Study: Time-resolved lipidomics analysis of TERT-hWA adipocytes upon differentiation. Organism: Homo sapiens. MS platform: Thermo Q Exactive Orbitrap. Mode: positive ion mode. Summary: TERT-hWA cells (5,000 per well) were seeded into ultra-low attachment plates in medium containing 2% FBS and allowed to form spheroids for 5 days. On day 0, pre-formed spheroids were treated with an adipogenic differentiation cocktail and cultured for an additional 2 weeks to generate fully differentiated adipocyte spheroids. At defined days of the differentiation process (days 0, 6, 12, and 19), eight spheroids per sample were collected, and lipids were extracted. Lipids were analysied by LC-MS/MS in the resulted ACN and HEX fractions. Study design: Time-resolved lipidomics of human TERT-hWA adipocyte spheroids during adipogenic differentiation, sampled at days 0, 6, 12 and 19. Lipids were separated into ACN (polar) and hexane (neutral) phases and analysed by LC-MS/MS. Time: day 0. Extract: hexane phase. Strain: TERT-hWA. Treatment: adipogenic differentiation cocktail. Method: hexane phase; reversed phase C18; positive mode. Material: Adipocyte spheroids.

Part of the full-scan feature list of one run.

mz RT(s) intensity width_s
310.201 1319 5.3e4 29
309.168 1322 6.3e4 475
288.217 1322 6.1e4 67
329.230 1322 6.1e4 40
429.320 1322 6.0e4 48
399.200 1322 5.4e4 45
761.221 1324 5.8e4 110
377.269 1324 5.5e4 53
454.293 1324 4.4e4 19
285.965 1327 6.1e4 48
265.105 1327 5.4e4 45
456.230 1327 5.2e4 72
311.221 1327 4.9e4 29
272.259 1327 4.7e4 11
606.788 1327 4.6e4 24
895.773 1330 2.0e5 19
954.845 1330 1.4e5 67
300.181 1330 5.8e4 37
271.033 1332 7.8e4 91
297.131 1332 7.8e4 96
351.178 1332 5.2e4 19
283.116 1335 8.8e4 101
513.372 1340 6.9e4 42
400.298 1340 5.8e4 37
271.227 1340 5.5e4 61
279.180 1340 4.9e4 27
287.962 1340 4.9e4 24
869.758 1343 1.9e5 16
935.805 1343 1.2e5 16
269.075 1343 6.1e4 93
290.196 1343 6.0e4 99
420.260 1343 5.4e4 88
480.159 1343 5.2e4 61
326.254 1343 4.6e4 21
481.285 1343 4.5e4 11
288.217 1343 4.4e4 13
762.821 1348 8.4e4 749
355.282 1348 7.4e4 21
258.207 1348 5.8e4 40
332.916 1348 5.6e4 144
760.823 1351 2.3e5 1093
750.795 1351 1.3e5 1191
719.855 1351 9.6e4 824
261.131 1351 8.1e4 155
626.213 1351 6.1e4 112
385.293 1351 5.7e4 19
546.832 1353 2.1e5 835
616.816 1353 1.1e5 963
777.814 1353 7.7e4 713
538.801 1353 7.3e4 362
702.537 1353 7.0e4 287
252.051 1353 6.6e4 48
321.206 1353 6.5e4 53
374.327 1353 6.0e4 64
774.274 1353 5.8e4 128
429.320 1353 5.6e4 21
279.121 1353 5.5e4 64
288.225 1353 5.5e4 40
838.788 1356 2.2e5 21
658.652 1356 2.0e5 16
313.289 1356 1.9e5 13
285.258 1356 1.6e5 13
626.845 1356 1.3e5 945
429.410 1356 1.2e5 13
257.100 1356 9.6e4 781
563.371 1356 9.0e4 749
299.274 1356 8.7e4 11
379.253 1356 8.6e4 228
488.956 1356 8.5e4 626
306.243 1356 7.8e4 1212
567.893 1356 7.8e4 856
460.306 1356 6.8e4 69
273.139 1356 6.3e4 48
516.427 1356 6.3e4 16
476.419 1356 5.7e4 40
300.254 1356 5.4e4 13
372.320 1359 2.3e5 704
679.627 1359 2.0e5 19
412.854 1359 1.8e5 709
433.332 1359 1.7e5 605
386.152 1359 1.6e5 925
273.258 1359 1.5e5 16
425.365 1359 1.4e5 816
344.866 1359 1.4e5 1616
1025.991 1359 1.4e5 13
301.289 1359 1.3e5 13
675.739 1359 1.2e5 11
709.826 1359 1.0e5 813
470.436 1359 9.8e4 11
362.227 1359 9.0e4 21
495.835 1359 6.4e4 369
298.246 1359 5.9e4 61
421.889 1359 5.6e4 24
363.253 1361 2.2e5 704
363.172 1361 2.2e5 856
515.893 1361 2.0e5 760
483.410 1361 1.6e5 1011
344.105 1361 1.4e5 818
333.300 1361 1.2e5 826
255.196 1361 1.2e5 725
458.383 1361 9.2e4 19
752.792 1361 9.0e4 913
341.094 1361 8.4e4 59
606.788 1361 7.4e4 64
628.195 1361 7.2e4 19
439.873 1361 7.1e4 77
278.269 1361 7.0e4 59
391.311 1361 6.2e4 29
297.279 1361 6.1e4 27
272.222 1361 6.1e4 75
555.178 1361 6.0e4 16
534.864 1361 5.8e4 40
403.233 1364 2.0e5 690
314.269 1364 1.8e5 800
558.858 1364 1.6e5 953
548.829 1364 1.5e5 963
457.278 1364 1.4e5 317
573.851 1364 1.3e5 381
263.082 1364 1.1e5 508
651.868 1364 1.1e5 854
391.258 1364 8.9e4 85
286.238 1364 8.7e4 189
468.816 1364 7.9e4 693
305.246 1364 7.5e4 162
454.294 1364 7.3e4 59
306.191 1364 7.2e4 496
389.269 1364 6.3e4 24
334.332 1364 6.3e4 56
672.527 1364 5.5e4 24
338.342 1364 5.4e4 19
490.870 1367 2.2e5 955
319.225 1367 1.9e5 720
614.820 1367 1.7e5 1271
268.212 1367 1.3e5 891
896.799 1367 1.1e5 362
422.290 1367 9.7e4 792
684.804 1367 9.7e4 945
349.237 1367 6.3e4 143
541.451 1367 6.2e4 523
400.297 1367 6.1e4 29
493.445 1367 5.3e4 29
560.424 1370 7.3e4 575
832.242 1370 6.4e4 112
372.136 1370 6.0e4 30
899.747 1372 1.0e5 13
385.236 1372 7.3e4 255
335.175 1372 6.3e4 53
604.791 1372 5.9e4 202
563.822 1372 5.5e4 83
810.753 1372 5.5e4 29
279.180 1372 5.1e4 56
828.812 1375 1.3e5 287
818.782 1375 9.3e4 1068
787.843 1375 6.6e4 61
394.301 1375 6.1e4 29
383.331 1378 1.3e5 88
261.131 1378 6.9e4 252
355.282 1378 6.7e4 96
274.172 1378 6.6e4 159
442.302 1380 7.3e4 375
310.913 1383 6.4e4 69
556.945 1383 6.1e4 37
845.801 1383 5.1e4 21
317.115 1386 1.6e5 239
351.100 1386 1.5e5 247
918.850 1386 1.1e5 21
290.196 1386 5.7e4 59
857.758 1388 2.1e5 16
363.930 1394 1.1e5 877
325.221 1394 6.5e4 103
364.176 1394 4.8e4 29
289.178 1394 4.6e4 21
462.147 1396 7.7e4 173
421.889 1396 5.2e4 45
252.051 1399 5.6e4 48
958.881 1399 5.3e4 19
489.877 1399 4.9e4 21
631.810 1399 4.7e4 13
583.880 1402 1.4e5 939
897.790 1402 6.1e4 11
355.289 1402 5.4e4 19
381.341 1402 5.2e4 32
460.307 1402 4.9e4 32
892.834 1404 1.7e5 19
898.795 1404 6.4e4 19
405.264 1404 4.6e4 13
833.243 1404 4.3e4 16
330.264 1407 4.7e4 19
372.137 1409 4.7e4 24
329.231 1409 4.6e4 16
937.821 1412 6.1e4 11
257.175 1412 5.3e4 61
322.296 1412 4.8e4 19
262.913 1412 4.5e4 16
932.866 1415 1.9e5 24
391.258 1415 5.7e4 50
478.928 1415 5.3e4 58
866.819 1417 9.9e4 40
601.472 1417 4.9e4 32
334.332 1417 4.8e4 69
408.333 1417 4.4e4 18
476.419 1420 5.6e4 56
516.428 1420 4.1e4 13
429.320 1423 6.2e4 50
329.211 1423 5.1e4 11
267.232 1425 5.0e4 16
307.190 1425 4.8e4 24
385.293 1428 5.2e4 18
911.805 1431 2.2e5 18
562.521 1431 5.8e4 82
556.944 1431 5.7e4 45
362.228 1431 5.3e4 42
594.603 1431 5.2e4 88
810.753 1431 5.0e4 29
384.348 1433 5.8e4 106
774.275 1433 5.4e4 56
751.563 1433 4.3e4 18
269.075 1436 6.8e4 287
346.032 1436 5.5e4 45
301.163 1438 5.3e4 64
300.896 1438 5.2e4 24
351.178 1438 5.0e4 24
276.145 1438 4.7e4 37
281.211 1438 4.4e4 40
672.526 1441 5.4e4 101
386.233 1441 5.2e4 16
666.688 1441 4.4e4 21
577.540 1444 7.4e4 202
399.179 1444 5.9e4 69
272.223 1444 5.7e4 48
279.180 1446 5.3e4 69
672.778 1446 5.0e4 32
555.178 1446 4.9e4 32
421.889 1446 4.9e4 72
339.179 1446 4.9e4 29
885.791 1449 1.1e5 16
355.290 1449 5.1e4 24
385.293 1449 4.6e4 40
283.176 1452 5.8e4 56
439.873 1452 5.8e4 141
316.212 1452 5.8e4 117
353.194 1452 4.8e4 27
257.211 1452 4.4e4 45
516.427 1454 4.6e4 40
305.246 1457 4.8e4 19
332.916 1457 4.6e4 16
405.264 1460 5.2e4 37
378.322 1460 4.7e4 35
344.035 1462 5.6e4 45
305.172 1462 5.4e4 29
751.563 1465 5.0e4 56
363.311 1465 4.5e4 27
820.779 1468 5.4e4 32
666.689 1468 4.7e4 27
291.157 1470 5.8e4 19
348.202 1470 5.4e4 122
329.231 1470 5.2e4 61
375.214 1470 4.9e4 27
402.358 1473 5.9e4 135
371.885 1473 5.1e4 24
286.238 1476 7.3e4 462
463.132 1476 5.2e4 35
310.913 1476 5.2e4 88
631.810 1476 5.1e4 42
386.233 1476 4.8e4 24
283.176 1478 5.7e4 50
606.788 1481 5.1e4 19
271.033 1484 9.2e4 231
934.881 1484 5.6e4 11
429.320 1484 5.5e4 112
267.269 1484 5.1e4 21
307.152 1486 4.8e4 24
359.859 1486 4.6e4 13
906.825 1489 6.9e4 96
353.194 1489 4.8e4 29
300.114 1489 4.5e4 35
465.378 1492 9.2e4 592
787.843 1492 5.6e4 74
628.194 1492 5.4e4 24
309.284 1492 5.2e4 93
325.221 1492 5.1e4 21
686.440 1492 4.9e4 45
367.210 1497 4.4e4 27
394.301 1500 4.7e4 27
364.175 1500 4.1e4 13
513.372 1502 1.1e5 573
886.768 1502 6.1e4 50
556.945 1502 5.6e4 88
267.232 1502 5.3e4 69
257.175 1502 4.6e4 24
462.147 1507 1.0e5 170
908.866 1507 9.9e4 21
777.813 1507 6.3e4 77
463.132 1507 4.8e4 21
304.212 1507 4.7e4 50
300.254 1507 4.4e4 29
326.254 1510 5.4e4 58
507.860 1510 4.2e4 24
352.234 1513 5.2e4 58
297.206 1513 4.8e4 24
371.885 1515 4.6e4 13
460.307 1518 6.2e4 64
329.211 1518 4.6e4 19
335.175 1518 4.5e4 13
325.221 1518 4.4e4 21
562.521 1521 5.6e4 83
328.249 1521 5.2e4 69
355.173 1523 6.6e4 236
606.789 1523 5.8e4 24
359.859 1523 5.5e4 27
587.549 1526 4.8e4 21
364.257 1531 4.7e4 19
563.823 1534 5.6e4 173
585.478 1534 5.5e4 27
346.032 1534 5.4e4 13
833.243 1534 4.9e4 13
670.838 1534 4.7e4 16
555.178 1537 5.5e4 32
310.201 1537 4.8e4 59
441.211 1539 5.5e4 24
384.347 1539 5.4e4 40
301.988 1539 5.3e4 43
375.215 1539 4.4e4 21
305.172 1542 5.2e4 21
353.194 1545 5.5e4 40
364.176 1545 4.6e4 24
615.488 1547 8.7e4 947
536.804 1547 6.8e4 380
295.190 1547 5.4e4 159
307.190 1550 5.4e4 27
371.102 1550 5.0e4 67
307.152 1550 4.9e4 77
311.295 1553 5.3e4 106
328.248 1553 4.8e4 16
399.250 1555 5.5e4 120
322.296 1555 5.2e4 117
329.231 1555 5.1e4 35
281.211 1555 5.1e4 42
268.199 1555 5.0e4 29
688.521 1555 4.5e4 16
289.178 1558 5.7e4 104
409.919 1558 4.9e4 19
291.157 1561 4.8e4 72
279.194 1563 5.0e4 51
329.195 1571 4.9e4 19
346.032 1571 4.6e4 19
263.163 1571 4.1e4 16
339.178 1574 6.7e4 329
559.519 1574 5.4e4 90
274.171 1577 5.4e4 43
303.985 1577 5.3e4 32
400.249 1579 5.9e4 165
281.211 1579 5.2e4 16
439.872 1579 5.1e4 34
587.549 1579 4.5e4 16
606.788 1582 5.1e4 43
402.358 1582 5.1e4 67
604.791 1582 5.0e4 37
323.182 1582 4.7e4 27
339.289 1582 4.6e4 37
307.304 1585 4.9e4 21
420.969 1587 8.3e4 629
680.867 1587 6.9e4 152
670.838 1590 6.8e4 67
478.927 1590 4.5e4 53
324.275 1593 1.7e5 851
585.477 1593 4.6e4 13
355.289 1598 5.8e4 27
289.141 1598 4.7e4 21
272.259 1601 6.4e4 300
336.238 1601 5.2e4 61
353.230 1601 5.0e4 27
364.175 1601 4.8e4 24
276.218 1603 6.9e4 83
258.207 1603 6.6e4 34
352.234 1603 6.2e4 83
395.357 1606 1.3e5 1123
257.175 1606 6.6e4 247
429.319 1606 4.7e4 21
283.176 1609 6.5e4 117
410.940 1609 5.1e4 34
628.194 1609 4.7e4 21
420.320 1611 2.2e5 685
284.267 1611 9.9e4 968
306.191 1611 8.3e4 504
463.132 1611 6.9e4 136
555.178 1611 5.6e4 56
364.257 1611 5.3e4 53
353.194 1611 5.2e4 56
659.514 1611 5.0e4 56
305.172 1611 4.9e4 42
268.199 1611 4.8e4 21
405.264 1614 7.4e4 223
832.242 1614 7.2e4 289
774.274 1614 6.5e4 218
371.101 1614 5.4e4 48
648.463 1617 1.9e5 440
251.164 1617 1.0e5 909
377.327 1617 8.2e4 658
400.885 1617 7.5e4 302
